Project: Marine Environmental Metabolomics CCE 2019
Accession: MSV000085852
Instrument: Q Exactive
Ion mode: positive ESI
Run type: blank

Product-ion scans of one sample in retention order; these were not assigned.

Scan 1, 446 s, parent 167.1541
m/z 84.960 | i 999 / m/z 102.971 | i 241 / m/z 120.981 | i 134 / m/z 125.986 | i 35 / m/z 143.997 | i 52 / m/z 167.154 | i 237

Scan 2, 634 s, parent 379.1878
m/z 79.993 | i 16 / m/z 100.876 | i 18 / m/z 184.889 | i 113 / m/z 217.084 | i 28 / m/z 242.848 | i 53 / m/z 314.050 | i 25 / m/z 314.111 | i 19 / m/z 314.148 | i 23 / m/z 379.189 | i 999

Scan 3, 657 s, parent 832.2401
m/z 91.058 | i 593 / m/z 149.045 | i 216 / m/z 167.056 | i 308 / m/z 221.084 | i 222 / m/z 225.043 | i 268 / m/z 227.023 | i 51 / m/z 239.095 | i 498 / m/z 268.978 | i 82 / m/z 281.051 | i 111 / m/z 283.029 | i 74
m/z 285.010 | i 382 / m/z 299.062 | i 886 / m/z 303.021 | i 63 / m/z 341.017 | i 32 / m/z 344.977 | i 152 / m/z 355.070 | i 999 / m/z 359.028 | i 266 / m/z 373.081 | i 117 / m/z 415.036 | i 128 / m/z 418.996 | i 78
m/z 429.089 | i 66

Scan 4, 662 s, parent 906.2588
m/z 91.058 | i 799 / m/z 114.074 | i 70 / m/z 149.045 | i 340 / m/z 167.056 | i 480 / m/z 221.085 | i 423 / m/z 225.043 | i 450 / m/z 227.023 | i 119 / m/z 239.095 | i 845 / m/z 268.979 | i 89 / m/z 281.051 | i 185
m/z 283.030 | i 72 / m/z 285.010 | i 371 / m/z 295.105 | i 84 / m/z 299.062 | i 939 / m/z 303.020 | i 84 / m/z 324.988 | i 57 / m/z 341.019 | i 167 / m/z 342.996 | i 119 / m/z 344.977 | i 187 / m/z 355.070 | i 944
m/z 359.029 | i 999 / m/z 373.080 | i 137 / m/z 415.038 | i 109 / m/z 418.999 | i 98 / m/z 429.088 | i 792 / m/z 572.676 | i 57 / m/z 643.014 | i 63 / m/z 747.398 | i 55

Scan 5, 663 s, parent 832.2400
m/z 91.058 | i 628 / m/z 93.037 | i 30 / m/z 149.045 | i 220 / m/z 167.056 | i 366 / m/z 221.084 | i 235 / m/z 225.043 | i 261 / m/z 227.022 | i 71 / m/z 239.095 | i 555 / m/z 268.978 | i 101 / m/z 281.051 | i 130
m/z 283.030 | i 60 / m/z 285.010 | i 391 / m/z 295.104 | i 34 / m/z 299.062 | i 918 / m/z 303.021 | i 71 / m/z 342.997 | i 34 / m/z 344.976 | i 162 / m/z 355.070 | i 999 / m/z 359.028 | i 276 / m/z 373.081 | i 128
m/z 415.037 | i 123 / m/z 418.994 | i 122 / m/z 429.089 | i 82

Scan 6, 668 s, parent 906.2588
m/z 91.058 | i 965 / m/z 114.074 | i 42 / m/z 149.045 | i 424 / m/z 167.055 | i 529 / m/z 213.041 | i 34 / m/z 221.084 | i 358 / m/z 225.043 | i 620 / m/z 227.022 | i 132 / m/z 239.095 | i 788 / m/z 267.000 | i 47
m/z 268.979 | i 140 / m/z 281.052 | i 119 / m/z 283.031 | i 67 / m/z 285.010 | i 495 / m/z 299.062 | i 819 / m/z 303.022 | i 84 / m/z 324.988 | i 78 / m/z 341.018 | i 109 / m/z 342.998 | i 93 / m/z 344.977 | i 94
m/z 355.070 | i 863 / m/z 359.028 | i 999 / m/z 373.080 | i 68 / m/z 415.036 | i 102 / m/z 418.995 | i 146 / m/z 429.089 | i 491 / m/z 447.100 | i 49 / m/z 800.866 | i 39

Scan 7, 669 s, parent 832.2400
m/z 91.058 | i 449 / m/z 149.045 | i 164 / m/z 167.055 | i 270 / m/z 221.084 | i 213 / m/z 225.043 | i 220 / m/z 227.022 | i 51 / m/z 239.095 | i 472 / m/z 268.978 | i 86 / m/z 281.051 | i 112 / m/z 283.031 | i 46
m/z 285.010 | i 310 / m/z 299.062 | i 798 / m/z 303.020 | i 57 / m/z 344.977 | i 116 / m/z 355.070 | i 999 / m/z 359.028 | i 270 / m/z 373.080 | i 124 / m/z 415.037 | i 95 / m/z 418.995 | i 68 / m/z 429.088 | i 78

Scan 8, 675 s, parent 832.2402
m/z 91.058 | i 641 / m/z 114.074 | i 32 / m/z 149.045 | i 226 / m/z 167.055 | i 340 / m/z 221.084 | i 259 / m/z 225.043 | i 272 / m/z 227.022 | i 54 / m/z 239.095 | i 462 / m/z 268.979 | i 129 / m/z 281.051 | i 135
m/z 283.032 | i 77 / m/z 285.010 | i 502 / m/z 295.105 | i 35 / m/z 299.028 | i 45 / m/z 299.062 | i 893 / m/z 303.021 | i 74 / m/z 342.998 | i 38 / m/z 344.976 | i 167 / m/z 355.070 | i 999 / m/z 359.029 | i 268
m/z 373.080 | i 145 / m/z 415.038 | i 111 / m/z 418.998 | i 92 / m/z 429.090 | i 70

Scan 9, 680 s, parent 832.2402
m/z 91.058 | i 689 / m/z 114.074 | i 43 / m/z 149.045 | i 223 / m/z 167.055 | i 389 / m/z 174.074 | i 40 / m/z 221.085 | i 230 / m/z 225.043 | i 231 / m/z 227.022 | i 72 / m/z 239.095 | i 644 / m/z 268.979 | i 114
m/z 275.166 | i 42 / m/z 281.052 | i 114 / m/z 283.031 | i 82 / m/z 285.010 | i 464 / m/z 299.028 | i 61 / m/z 299.062 | i 999 / m/z 303.021 | i 85 / m/z 342.997 | i 36 / m/z 344.979 | i 188 / m/z 355.070 | i 959
m/z 355.112 | i 64 / m/z 359.029 | i 302 / m/z 373.081 | i 122 / m/z 415.036 | i 113 / m/z 418.998 | i 54 / m/z 429.088 | i 55 / m/z 436.496 | i 36 / m/z 774.791 | i 38

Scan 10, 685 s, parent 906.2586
m/z 75.027 | i 60 / m/z 91.058 | i 999 / m/z 149.045 | i 371 / m/z 167.055 | i 488 / m/z 221.085 | i 385 / m/z 225.043 | i 591 / m/z 227.022 | i 145 / m/z 239.095 | i 679 / m/z 245.148 | i 49 / m/z 268.979 | i 138
m/z 281.052 | i 103 / m/z 283.030 | i 71 / m/z 285.009 | i 444 / m/z 299.062 | i 961 / m/z 303.019 | i 61 / m/z 324.987 | i 99 / m/z 341.017 | i 144 / m/z 342.999 | i 75 / m/z 344.976 | i 105 / m/z 355.070 | i 642
m/z 359.029 | i 988 / m/z 361.353 | i 53 / m/z 373.081 | i 69 / m/z 415.037 | i 59 / m/z 418.997 | i 85 / m/z 429.090 | i 435 / m/z 561.994 | i 60 / m/z 770.638 | i 53

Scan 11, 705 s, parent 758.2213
m/z 91.058 | i 381 / m/z 149.045 | i 242 / m/z 167.055 | i 331 / m/z 221.084 | i 111 / m/z 225.043 | i 206 / m/z 227.021 | i 54 / m/z 239.095 | i 250 / m/z 281.051 | i 157 / m/z 283.030 | i 88 / m/z 285.009 | i 104
m/z 299.062 | i 999 / m/z 324.987 | i 39 / m/z 341.020 | i 33 / m/z 342.999 | i 35 / m/z 344.977 | i 188 / m/z 355.070 | i 122 / m/z 359.028 | i 325 / m/z 415.037 | i 115 / m/z 429.089 | i 101 / m/z 503.105 | i 64

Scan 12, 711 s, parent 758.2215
m/z 91.058 | i 370 / m/z 149.045 | i 231 / m/z 167.055 | i 296 / m/z 221.084 | i 105 / m/z 225.043 | i 217 / m/z 227.022 | i 47 / m/z 239.095 | i 226 / m/z 281.051 | i 166 / m/z 283.031 | i 62 / m/z 285.010 | i 102
m/z 299.062 | i 999 / m/z 341.018 | i 47 / m/z 342.997 | i 38 / m/z 344.976 | i 153 / m/z 355.070 | i 130 / m/z 359.028 | i 362 / m/z 415.037 | i 135 / m/z 429.089 | i 100 / m/z 503.109 | i 43

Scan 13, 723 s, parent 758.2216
m/z 91.058 | i 356 / m/z 149.045 | i 270 / m/z 167.055 | i 333 / m/z 221.084 | i 126 / m/z 225.043 | i 209 / m/z 227.022 | i 48 / m/z 239.095 | i 242 / m/z 281.051 | i 161 / m/z 283.030 | i 63 / m/z 285.010 | i 110
m/z 299.062 | i 999 / m/z 324.987 | i 31 / m/z 341.017 | i 47 / m/z 342.997 | i 41 / m/z 344.977 | i 163 / m/z 355.070 | i 132 / m/z 359.028 | i 371 / m/z 415.037 | i 129 / m/z 429.089 | i 92 / m/z 503.107 | i 49

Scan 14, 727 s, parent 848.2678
m/z 91.058 | i 834 / m/z 149.045 | i 255 / m/z 167.055 | i 349 / m/z 221.085 | i 244 / m/z 223.064 | i 153 / m/z 225.043 | i 590 / m/z 226.045 | i 115 / m/z 227.020 | i 105 / m/z 227.041 | i 65 / m/z 239.095 | i 432
m/z 240.095 | i 117 / m/z 241.092 | i 110 / m/z 268.979 | i 188 / m/z 281.050 | i 121 / m/z 283.031 | i 62 / m/z 285.009 | i 687 / m/z 295.104 | i 100 / m/z 299.062 | i 772 / m/z 300.062 | i 57 / m/z 301.058 | i 106
m/z 303.021 | i 127 / m/z 341.016 | i 104 / m/z 342.997 | i 47 / m/z 355.070 | i 999 / m/z 359.029 | i 507 / m/z 371.100 | i 265 / m/z 373.081 | i 93 / m/z 429.087 | i 186

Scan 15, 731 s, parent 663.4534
m/z 327.078 | i 303 / m/z 383.141 | i 452 / m/z 439.203 | i 652 / m/z 495.266 | i 999 / m/z 551.329 | i 407 / m/z 607.392 | i 220 / m/z 663.456 | i 40

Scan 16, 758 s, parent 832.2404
m/z 91.058 | i 470 / m/z 149.045 | i 182 / m/z 167.056 | i 263 / m/z 221.085 | i 160 / m/z 225.043 | i 209 / m/z 227.022 | i 37 / m/z 239.095 | i 437 / m/z 268.979 | i 95 / m/z 281.051 | i 114 / m/z 283.032 | i 43
m/z 285.009 | i 288 / m/z 299.062 | i 779 / m/z 303.021 | i 84 / m/z 308.969 | i 31 / m/z 313.974 | i 34 / m/z 314.010 | i 53 / m/z 344.977 | i 119 / m/z 355.070 | i 999 / m/z 359.029 | i 227 / m/z 373.082 | i 102
m/z 415.038 | i 86 / m/z 418.994 | i 54 / m/z 429.091 | i 52 / m/z 472.671 | i 33 / m/z 663.111 | i 30 / m/z 749.668 | i 31 / m/z 808.722 | i 32

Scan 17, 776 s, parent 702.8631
m/z 90.977 | i 474 / m/z 158.964 | i 513 / m/z 226.952 | i 999 / m/z 294.941 | i 60 / m/z 362.926 | i 185 / m/z 430.913 | i 50

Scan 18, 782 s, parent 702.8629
m/z 90.977 | i 410 / m/z 158.964 | i 484 / m/z 226.951 | i 999 / m/z 294.939 | i 58 / m/z 362.926 | i 174 / m/z 430.913 | i 52

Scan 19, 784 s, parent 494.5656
m/z 80.949 | i 35 / m/z 90.977 | i 46 / m/z 117.907 | i 31 / m/z 124.087 | i 105 / m/z 220.935 | i 58 / m/z 270.318 | i 49 / m/z 294.074 | i 40 / m/z 402.078 | i 34 / m/z 494.566 | i 999
